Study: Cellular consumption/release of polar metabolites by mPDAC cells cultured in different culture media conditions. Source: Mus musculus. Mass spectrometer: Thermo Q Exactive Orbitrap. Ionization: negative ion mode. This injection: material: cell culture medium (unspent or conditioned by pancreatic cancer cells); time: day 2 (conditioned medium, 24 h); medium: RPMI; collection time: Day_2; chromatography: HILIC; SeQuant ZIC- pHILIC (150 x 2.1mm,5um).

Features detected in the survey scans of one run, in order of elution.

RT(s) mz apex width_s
910 274.890 1.9e4 25
912 447.851 2.0e4 17
913 428.841 5.4e4 45
913 194.917 5.1e4 51
913 159.525 3.5e4 12
913 662.399 2.2e4 11
914 368.874 6.8e4 46
914 194.898 4.9e4 14
914 291.896 3.8e4 42
914 638.103 2.3e4 10
914 275.882 2.1e4 39
915 270.891 6.5e4 49
915 143.072 2.2e4 35
915 335.026 2.1e4 5
917 294.401 1.9e4 54
918 114.935 9.1e4 54
918 159.521 3.6e4 13
918 638.075 2.7e4 18
919 118.928 6.5e4 55
919 176.896 3.6e4 27
920 99.926 3.1e4 28
920 492.561 2.1e4 75
921 94.978 1.0e5 31
921 194.900 5.2e4 12
921 139.977 1.9e4 46
923 523.376 2.2e4 13
923 553.863 2.2e4 8
923 116.925 2.0e4 22
924 274.882 1.2e5 54
924 446.852 4.3e4 40
924 143.917 4.0e4 50
924 115.004 3.7e4 13
924 662.405 2.0e4 11
924 193.913 1.9e4 48
925 290.896 1.5e5 58
925 172.967 3.2e4 16
927 94.994 1.7e5 20
927 94.972 3.8e4 12
929 112.938 8.3e4 18
929 239.873 2.0e4 54
929 348.869 2.0e4 11
931 133.924 2.2e4 27
935 115.004 3.4e4 8
936 159.529 2.6e4 8
936 74.994 2.2e4 29
936 662.400 2.1e4 13
937 172.953 4.0e4 34
937 159.525 3.7e4 16
937 638.108 1.9e4 11
941 194.898 3.7e4 9
941 350.359 2.2e4 24
943 162.962 7.2e4 80
943 172.967 4.1e4 9
944 94.990 4.0e4 18
944 553.865 2.3e4 7
944 348.869 2.1e4 9
946 94.978 1.0e5 16
946 335.053 2.2e4 9
946 499.153 1.9e4 23
947 137.992 3.2e4 33
947 638.082 3.0e4 22
948 115.921 2.1e4 9
949 429.841 2.6e4 46
949 489.070 1.9e4 53
952 318.861 3.9e4 17
952 194.917 2.9e4 5
952 865.164 2.1e4 7
952 124.041 2.0e4 30
953 238.894 2.1e5 19
953 174.948 3.5e4 53
955 553.810 2.1e4 9
957 260.875 3.6e4 18
957 265.150 2.0e4 21
958 865.189 2.2e4 10
958 158.927 1.9e4 16
960 140.073 1.9e4 53
961 151.064 2.3e4 18
961 194.917 2.3e4 12
961 662.391 2.0e4 18
961 336.871 1.9e4 9
964 523.373 2.0e4 50
965 640.840 2.1e4 30
966 159.518 2.9e4 9
966 398.828 2.2e4 12
967 94.994 2.0e5 5
967 242.105 1.9e4 9
970 350.362 2.1e4 38
970 335.023 2.0e4 10
971 424.012 3.0e4 7
972 371.871 2.2e4 97
974 159.524 3.2e4 11
977 865.179 2.1e4 11
980 520.813 2.0e4 26
983 94.994 2.1e5 16
